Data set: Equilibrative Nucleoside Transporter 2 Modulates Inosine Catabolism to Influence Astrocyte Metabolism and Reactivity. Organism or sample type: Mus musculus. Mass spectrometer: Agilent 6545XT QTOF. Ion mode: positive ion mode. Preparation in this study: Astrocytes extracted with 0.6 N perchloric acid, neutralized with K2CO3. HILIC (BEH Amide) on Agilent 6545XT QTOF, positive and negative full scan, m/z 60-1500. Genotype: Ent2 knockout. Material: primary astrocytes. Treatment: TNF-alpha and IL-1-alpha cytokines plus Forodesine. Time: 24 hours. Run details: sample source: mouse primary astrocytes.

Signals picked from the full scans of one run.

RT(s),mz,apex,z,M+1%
200,412.764,1.7e3,-,-
200,94.930,1.7e4,-,-
200,96.928,2.3e3,-,-
200,526.771,1.9e3,-,-
201,372.829,5.2e3,-,-
201,470.805,3.6e3,-,-
201,290.883,3.1e3,-,-
201,666.759,7.3e3,1,11
201,568.782,6.1e3,1,10
202,764.735,6.0e3,1,14
202,862.712,3.2e3,1,24
202,960.688,3.4e3,1,31
202,1060.662,2.0e3,1,22
203,136.940,1.6e5,1,1
203,1158.640,1.9e3,1,27
203,234.917,1.1e5,1,2
203,336.890,1.6e3,-,-
204,332.895,1.4e5,1,3
204,724.801,1.2e4,-,-
204,626.825,7.0e4,1,6
204,430.870,1.2e4,-,-
204,822.777,8.9e3,1,11
204,922.752,4.4e3,-,-
205,528.848,6.2e4,1,5
205,726.798,5.5e3,1,11
205,630.820,3.4e3,-,-
205,532.844,2.1e3,-,-
206,920.754,6.7e3,1,14
206,1018.730,2.9e3,1,23
207,432.868,3.2e3,-,-
208,1020.728,2.4e3,-,-
226,610.850,5.7e3,-,-
226,612.848,2.0e3,-,-
226,514.871,1.7e3,-,-
227,316.919,1.9e4,1,4
227,512.873,6.9e3,-,-
227,414.896,4.4e3,1,9
227,594.876,3.8e3,-,-
227,218.943,1.2e4,-,-
227,496.899,6.2e3,-,-
227,480.925,5.0e3,-,-
227,398.922,3.1e3,-,-
228,300.945,1.5e4,-,-
228,464.952,6.8e3,-,-
228,546.954,5.9e3,-,-
228,562.928,5.1e3,-,-
228,726.933,2.9e3,-,-
228,644.930,2.8e3,-,-
228,382.948,2.3e3,-,-
228,890.939,1.6e3,-,-
228,710.960,2.9e3,-,-
228,628.957,2.8e3,-,-
228,956.967,1.8e3,-,-
231,515.007,2.0e4,1,8
231,679.012,1.3e4,1,12
231,597.010,1.1e4,1,10
231,761.015,1.0e4,1,11
231,843.017,5.7e3,1,16
231,925.020,4.9e3,1,15
231,1007.023,2.5e3,1,25
231,268.998,8.4e4,1,3
231,433.004,1.9e4,1,7
231,186.995,1.9e4,1,3
231,694.986,6.1e3,1,12
231,776.988,4.8e3,1,15
231,858.991,3.2e3,1,17
231,351.001,3.0e3,-,-
231,940.993,2.7e3,1,25
232,284.972,3.8e4,1,5
232,104.993,2.7e4,1,2
232,530.981,1.0e4,1,8
232,448.977,1.0e4,1,9
232,612.983,5.5e3,1,10
232,292.959,3.7e3,-,-
232,366.974,3.3e3,-,-
232,710.960,2.9e3,1,15
232,538.967,1.9e3,-,-
232,636.944,1.8e3,-,-
232,808.936,1.6e3,-,-
232,456.965,1.6e3,-,-
232,718.946,1.6e3,-,-
232,800.949,1.6e3,-,-
232,202.969,8.0e3,-,-
232,464.952,5.2e3,-,-
232,546.954,4.7e3,1,11
232,120.966,3.6e3,-,-
232,628.956,2.6e3,1,18
232,554.941,2.0e3,-,-
232,472.938,1.9e3,-,-
232,382.948,1.8e3,-,-
232,726.934,1.6e3,-,-
233,300.946,1.2e4,1,6
233,128.953,9.2e3,-,-
233,218.943,6.6e3,-,-
233,308.933,5.9e3,-,-
233,562.928,2.3e3,-,-
233,570.915,2.0e3,-,-
233,480.925,2.0e3,-,-
233,136.940,2.3e4,-,-
233,324.907,5.5e3,1,7
